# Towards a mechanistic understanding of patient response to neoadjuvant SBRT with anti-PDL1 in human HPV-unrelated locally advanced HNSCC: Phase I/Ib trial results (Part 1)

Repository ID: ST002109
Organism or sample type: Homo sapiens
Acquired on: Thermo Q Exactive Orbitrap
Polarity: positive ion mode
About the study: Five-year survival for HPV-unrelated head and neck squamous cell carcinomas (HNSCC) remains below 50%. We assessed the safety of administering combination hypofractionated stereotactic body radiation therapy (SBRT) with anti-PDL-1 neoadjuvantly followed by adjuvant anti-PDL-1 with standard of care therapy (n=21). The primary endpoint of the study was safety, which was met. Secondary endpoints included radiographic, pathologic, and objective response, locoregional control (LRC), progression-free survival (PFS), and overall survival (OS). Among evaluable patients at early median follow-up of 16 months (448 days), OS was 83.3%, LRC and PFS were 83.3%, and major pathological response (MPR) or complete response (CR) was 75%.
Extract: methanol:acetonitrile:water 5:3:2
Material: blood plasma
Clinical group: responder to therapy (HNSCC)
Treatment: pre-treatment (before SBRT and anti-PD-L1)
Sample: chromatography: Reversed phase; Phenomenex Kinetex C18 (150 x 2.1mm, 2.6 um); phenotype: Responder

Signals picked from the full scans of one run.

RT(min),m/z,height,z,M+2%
0.82,459.954,1.5e5,-,-
0.82,647.025,1.4e5,-,-
0.82,283.263,1.3e5,-,-
0.82,651.981,1.3e5,-,-
0.82,633.926,1.0e5,-,-
0.82,839.051,9.5e4,-,-
0.82,520.985,8.9e4,-,-
0.82,119.034,7.9e4,-,-
0.82,161.044,7.1e4,-,-
0.82,169.122,6.7e4,-,-
0.82,749.958,6.5e4,-,-
0.82,347.977,6.2e4,-,-
0.82,81.071,6.1e4,-,-
0.82,169.097,5.8e4,-,-
0.82,235.133,5.4e4,-,-
0.82,227.164,5.2e4,-,-
0.82,506.996,5.2e4,-,-
0.82,594.157,4.8e4,-,-
0.82,138.066,4.7e4,-,-
0.82,141.959,4.4e4,-,-
0.82,492.972,4.4e4,-,-
0.82,116.053,4.4e4,-,-
0.82,121.101,4.2e4,-,-
0.82,121.065,3.6e4,-,-
0.82,125.023,2.9e5,-,-
0.82,537.149,9.2e4,-,-
0.82,492.899,5.9e4,-,-
0.82,197.153,5.8e4,-,-
0.82,113.024,5.8e4,-,-
0.82,170.117,5.5e4,-,-
0.82,174.076,3.8e4,-,-
0.83,153.018,4.6e4,-,-
0.83,115.039,3.2e5,-,-
0.83,171.029,3.1e5,-,-
0.83,146.081,2.7e5,-,-
0.83,407.030,2.6e5,-,-
0.83,235.092,1.9e5,-,-
0.83,631.006,1.7e5,1,-
0.83,117.055,1.6e5,-,-
0.83,189.039,1.2e5,-,-
0.83,119.049,1.1e5,-,-
0.83,207.050,1.1e5,-,-
0.83,192.032,8.5e4,-,-
0.83,134.106,8.4e4,-,-
0.83,451.988,8.1e4,-,-
0.83,199.169,7.2e4,-,-
0.83,269.211,6.9e4,-,-
0.83,787.143,6.4e4,-,-
0.83,183.065,6.2e4,-,-
0.83,101.024,5.2e4,-,-
0.83,154.518,5.0e4,-,-
0.83,153.127,5.0e4,-,-
0.83,216.123,4.8e4,-,-
0.83,331.284,4.7e4,-,-
0.83,344.930,4.3e4,-,-
0.83,237.221,4.0e4,-,-
0.84,110.060,3.3e5,-,-
0.84,152.034,3.2e5,-,-
0.84,440.981,3.0e5,-,-
0.84,211.058,2.9e5,-,-
0.84,123.044,2.7e5,-,-
0.84,103.039,2.4e5,-,-
0.84,180.029,2.1e5,-,-
0.84,599.057,1.6e5,1,-
0.84,594.114,1.4e5,-,-
0.84,158.081,1.1e5,-,-
0.84,391.987,1.1e5,-,-
0.84,442.975,1.1e5,-,-
0.84,198.040,1.1e5,-,-
0.84,322.076,8.4e4,-,-
0.84,135.080,8.1e4,-,-
0.84,299.258,6.6e4,-,-
0.84,137.079,6.4e4,-,-
0.84,170.045,6.4e4,-,-
0.84,395.987,6.3e4,-,-
0.84,118.065,6.2e4,-,-
0.84,357.066,6.1e4,-,-
0.84,374.108,5.8e4,-,-
0.84,307.083,5.8e4,-,-
0.84,154.123,5.0e4,-,-
0.84,217.107,4.1e4,-,-
0.84,424.011,3.9e4,-,-
0.84,177.087,9.1e4,-,-
0.84,185.153,6.5e4,-,-
0.84,538.036,4.8e4,-,-
0.84,180.000,3.5e4,-,-
0.85,216.050,1.9e5,-,-
0.86,149.033,2.4e5,-,-
0.86,153.040,1.8e5,-,-
0.86,232.521,1.5e5,-,-
0.86,149.045,1.4e5,-,-
0.86,404.034,1.2e5,-,-
0.86,189.005,6.2e4,-,-
0.86,142.123,5.2e4,-,-
0.86,164.071,5.1e4,-,-
0.86,131.025,4.1e4,-,-
0.86,256.042,3.0e5,-,-
0.86,188.055,3.0e5,-,-
0.86,234.060,2.9e5,-,-
0.86,786.141,2.1e5,-,-
0.86,410.022,1.9e5,1,-
0.86,225.060,1.8e5,-,-
0.86,125.107,1.5e5,-,-
0.86,115.003,1.2e5,-,-
0.86,108.045,1.1e5,-,-
0.86,309.024,8.1e4,-,-
0.86,385.061,7.5e4,-,-
0.86,183.138,5.7e4,-,-
0.86,141.054,5.5e4,-,-
0.86,215.103,5.0e4,-,-
0.86,262.110,4.4e4,-,-
0.86,190.107,4.2e4,-,-
0.86,100.113,4.2e4,-,-
0.86,268.154,3.3e4,-,-
0.87,629.194,2.5e5,-,-
0.87,433.978,1.2e5,-,-
0.87,408.032,6.2e4,-,-
0.87,154.050,5.6e4,-,-
0.87,116.043,4.5e4,-,-
0.87,227.164,4.5e4,-,-
0.87,167.081,4.5e4,-,-
0.87,192.961,4.0e4,-,-
0.87,162.058,4.0e4,-,-
0.87,126.066,3.5e4,-,-
0.87,192.050,3.5e4,-,-
0.87,263.148,3.4e4,-,-
0.87,441.978,1.1e5,-,-
0.87,130.077,8.6e4,-,-
0.87,168.102,5.0e4,-,-
0.87,601.046,4.8e4,-,-
0.87,166.050,4.6e4,-,-
0.87,186.112,4.3e4,-,-
0.87,165.091,4.1e4,-,-
0.87,202.107,4.0e4,-,-
0.88,204.019,7.6e4,-,-
0.88,239.095,5.5e4,-,-
0.88,160.060,5.0e4,-,-
0.88,121.065,4.3e4,-,-
0.88,225.185,4.2e4,-,-
0.88,224.076,3.4e4,-,-
0.88,127.075,9.3e4,-,-
0.88,225.043,7.6e4,-,-
0.88,612.162,5.3e4,-,-
0.88,221.092,5.0e4,-,-
0.89,630.192,2.0e5,-,-
0.89,373.097,2.0e5,-,-
0.89,795.850,1.8e5,-,-
0.89,428.978,1.1e5,-,-
0.89,807.061,1.0e5,-,-
0.89,305.967,9.4e4,-,-
0.89,281.051,8.5e4,-,-
0.89,145.513,8.0e4,-,-
0.89,207.032,7.5e4,-,-
0.89,469.999,7.4e4,-,-
0.89,447.117,4.7e4,-,-
0.89,617.039,4.4e4,-,-
0.89,107.071,4.3e4,-,-
0.89,195.102,4.2e4,-,-
0.89,138.066,4.1e4,-,-
0.89,211.133,3.6e4,-,-
0.89,154.086,1.3e5,-,-
0.89,536.165,4.0e4,-,-
0.89,268.978,3.8e4,-,-
0.90,174.112,4.5e4,-,-
0.90,423.007,3.1e5,-,-
0.90,224.063,2.3e5,-,-
0.90,90.092,1.3e5,-,-
0.90,146.053,1.3e5,-,-
0.90,140.070,1.0e5,-,-
0.90,155.070,9.5e4,-,-
0.90,391.108,9.1e4,-,-
0.90,168.077,6.1e4,-,-
0.90,180.102,5.7e4,-,-
0.90,235.133,5.0e4,-,-
0.90,196.126,4.6e4,-,-
0.90,684.202,4.1e4,-,-
0.90,179.091,3.4e4,-,-
0.91,157.020,1.5e5,-,-
0.91,262.998,1.3e5,-,-
0.91,299.061,1.2e5,-,-
0.91,125.071,1.2e5,-,-
0.91,328.983,1.1e5,-,-
0.91,252.972,1.1e5,-,-
0.91,127.087,6.3e4,-,-
0.91,157.122,6.0e4,-,-
0.91,112.067,5.3e4,-,-
0.91,329.006,5.3e4,-,-
0.91,129.074,5.2e4,-,-
0.91,699.865,4.8e4,-,-
0.91,199.133,4.3e4,-,-
0.91,73.029,4.2e4,-,-
0.92,154.518,7.0e4,-,-
0.92,221.117,4.5e4,-,-
0.92,182.092,3.7e4,-,-
0.92,159.101,3.3e4,-,-
0.92,829.787,5.1e4,-,-
0.93,429.025,1.9e5,-,-
0.93,166.026,1.2e5,-,-
0.93,672.829,9.4e4,-,-
0.93,281.008,7.4e4,-,-
0.93,610.184,6.3e4,-,-
0.93,313.034,5.9e4,-,-
0.93,731.855,5.4e4,-,-
0.93,727.835,5.3e4,-,-
0.93,122.060,5.3e4,-,-
0.93,256.030,5.2e4,-,-
0.93,112.087,5.2e4,-,-
0.93,97.040,4.8e4,-,-
0.93,75.101,4.1e4,-,-
0.93,187.071,4.0e4,-,-
0.93,762.179,3.7e4,-,-
0.93,172.206,3.7e4,-,-
0.93,200.092,3.6e4,-,-
0.93,81.034,3.5e4,-,-
0.93,94.066,3.2e4,-,-
0.94,828.785,2.5e5,-,-
0.94,424.011,4.3e4,-,-
0.94,619.974,3.5e4,-,-
0.95,240.987,4.6e4,-,-
0.95,115.070,3.1e4,-,-
0.95,276.986,1.1e5,-,-
0.95,315.080,6.4e4,-,-
0.95,264.180,6.0e4,-,-
0.95,332.206,3.9e4,-,-
0.95,121.101,3.7e4,-,-
0.95,109.076,3.5e4,-,-
0.96,272.007,1.4e5,-,-
0.96,235.003,7.3e4,-,-
0.96,332.978,4.7e4,-,-
0.96,188.128,4.0e4,-,-
0.96,318.013,3.2e4,-,-
0.96,261.009,5.3e4,-,-
0.96,227.022,2.7e4,-,-
0.97,127.058,2.7e4,-,-
0.97,200.201,2.7e4,-,-
0.98,357.066,2.5e4,-,-
0.99,185.057,7.3e4,-,-
0.99,139.087,4.6e4,-,-
0.99,307.024,4.5e4,-,-
0.99,539.145,3.5e4,-,-
0.99,171.076,3.5e4,-,-
1.00,262.038,4.8e4,-,-
1.00,140.082,3.5e4,-,-
1.00,140.070,8.9e4,-,-
1.00,263.149,2.7e4,-,-
1.01,218.139,1.6e5,-,-
1.01,582.207,1.3e5,1,-
1.01,508.188,1.2e5,-,-
1.01,181.026,1.0e5,-,-
1.01,324.217,8.2e4,-,-
1.01,335.977,6.8e4,-,-
1.01,281.922,6.1e4,-,-
1.01,269.088,6.0e4,-,-
1.01,131.070,4.7e4,-,-
1.01,226.084,4.2e4,-,-
1.01,198.992,3.9e4,-,-
1.01,130.123,3.9e4,-,-
1.01,211.169,3.8e4,-,-
1.01,216.123,3.7e4,-,-
1.01,101.035,3.5e4,-,-
1.01,179.091,3.4e4,-,-
1.01,185.128,3.3e4,-,-
1.01,135.117,3.3e4,-,-
1.01,200.092,3.2e4,-,-
1.01,129.091,3.2e4,-,-
1.01,193.122,3.1e4,-,-
1.01,168.013,2.9e4,-,-
1.01,594.158,2.9e4,-,-
1.02,94.046,2.6e5,-,-
1.02,153.066,1.8e5,-,-
1.02,434.169,1.4e5,1,-
1.02,249.054,1.0e5,-,-
1.02,153.998,6.8e4,-,-
1.02,156.065,6.0e4,-,-
1.02,85.065,5.8e4,-,-
1.02,794.887,3.9e4,-,-
1.02,150.091,3.3e4,-,-
1.02,127.058,3.2e4,-,-
1.02,374.098,3.2e4,-,-
1.02,297.242,3.0e4,-,-
1.02,186.112,2.8e4,-,-
1.02,520.139,3.5e4,-,-
1.02,188.092,3.0e4,-,-
1.04,156.077,3.1e4,-,-
1.04,115.070,4.0e4,-,-
1.04,155.974,2.6e4,-,-
1.04,126.046,2.4e4,-,-
1.05,162.007,2.9e4,-,-
1.05,174.128,2.8e4,-,-
1.06,85.077,2.0e5,-,-
1.07,224.076,6.6e4,-,-
1.07,89.072,2.6e4,-,-
1.08,172.206,3.0e4,-,-
1.08,148.977,2.8e4,-,-
1.08,374.097,2.7e4,-,-
1.08,161.044,3.4e4,-,-
1.08,174.076,3.2e4,-,-
1.08,253.216,2.8e4,-,-
1.08,179.106,2.6e4,-,-
1.10,151.035,2.2e5,-,-
1.10,145.035,1.1e5,-,-
1.10,178.991,6.0e4,-,-
1.10,229.032,5.9e4,-,-
1.10,322.077,4.9e4,-,-
1.10,122.019,4.3e4,-,-
1.10,247.128,4.0e4,-,-
1.10,189.039,3.6e4,-,-
1.10,109.023,3.5e4,-,-
1.10,657.225,3.2e4,-,-
1.10,584.206,3.0e4,-,-
1.10,114.972,3.0e4,-,-
1.10,237.221,3.0e4,-,-
1.10,182.092,3.0e4,-,-
1.10,113.096,2.7e4,-,-
1.10,204.123,2.6e4,-,-
1.10,117.074,2.6e4,-,-
1.10,110.072,2.6e4,-,-
1.10,207.050,4.1e4,-,-
1.10,447.117,3.6e4,-,-
1.10,182.058,3.4e4,-,-
1.10,103.055,3.2e4,-,-
1.10,94.066,2.7e4,-,-
1.10,149.940,2.7e4,-,-
1.11,111.039,3.2e5,-,-
1.12,122.547,1.2e5,-,-
1.12,156.991,6.1e4,-,-
1.12,109.065,3.5e4,-,-
1.12,520.138,3.2e4,-,-
1.12,111.541,3.2e4,-,-
1.12,172.169,3.0e4,-,-
1.12,140.070,7.9e4,-,-
1.12,198.992,3.6e4,-,-
1.12,667.176,2.8e4,-,-
1.12,172.018,2.6e4,-,-
1.13,150.091,3.0e4,-,-
1.13,328.102,1.4e5,-,-
1.13,128.082,2.8e4,-,-
1.16,152.071,3.0e5,-,-
1.16,345.129,2.3e5,1,-
1.16,350.084,5.3e4,-,-
1.16,70.030,3.8e4,-,-
1.16,247.128,2.7e4,-,-
1.16,107.050,2.5e4,-,-
1.18,173.030,5.3e4,-,-
1.18,84.960,4.2e4,-,-
1.18,205.107,2.2e4,-,-
1.19,81.521,1.5e5,-,-
1.19,94.546,3.7e4,-,-
1.19,165.091,2.9e4,-,-
1.19,141.051,2.9e4,-,-
1.20,153.074,3.2e4,-,-
1.21,174.034,4.2e4,-,-
1.21,85.040,3.8e4,-,-
1.21,100.012,2.9e4,-,-
1.22,131.082,6.7e4,-,-
1.22,121.101,4.5e4,-,-
1.22,584.205,3.8e4,-,-
1.22,192.065,3.0e4,-,-
1.22,120.981,3.0e4,-,-
1.22,203.091,2.5e4,-,-
1.23,158.003,3.0e5,-,-
1.23,75.056,2.0e5,-,-
1.23,149.060,9.8e4,-,-
1.23,127.075,8.8e4,-,-
1.23,98.072,6.5e4,-,-
1.23,150.014,5.2e4,-,-
1.23,127.112,5.0e4,-,-
1.23,87.056,4.3e4,-,-
1.23,241.104,4.2e4,-,-
1.23,221.060,3.7e4,-,-
1.23,212.092,3.4e4,-,-
1.23,187.071,3.1e4,-,-
1.23,211.133,2.9e4,-,-
1.23,207.054,2.9e4,-,-
1.23,204.123,2.9e4,-,-
1.23,98.513,3.2e5,-,-
1.23,143.997,2.7e5,-,-
1.23,69.046,1.2e5,-,-
1.23,533.938,1.1e5,-,-
1.23,112.076,1.1e5,-,-
1.23,184.985,1.1e5,-,-
1.23,209.092,9.0e4,-,-
1.23,195.993,8.6e4,-,-
1.23,102.536,8.2e4,-,-
1.23,173.078,7.6e4,-,-
1.23,360.150,7.4e4,-,-
1.23,135.003,7.4e4,-,-
1.23,167.998,5.5e4,-,-
1.23,156.042,5.3e4,-,-
1.23,95.044,5.2e4,-,-
1.23,208.039,4.5e4,-,-
1.23,196.154,4.3e4,-,-
1.23,202.029,4.1e4,-,-
1.23,75.101,3.8e4,-,-
1.23,109.023,3.7e4,-,-
1.23,94.066,3.4e4,-,-
1.23,137.071,3.3e4,-,-
1.23,235.092,2.8e4,-,-
1.23,182.118,2.6e4,-,-
1.24,172.956,1.1e5,-,-
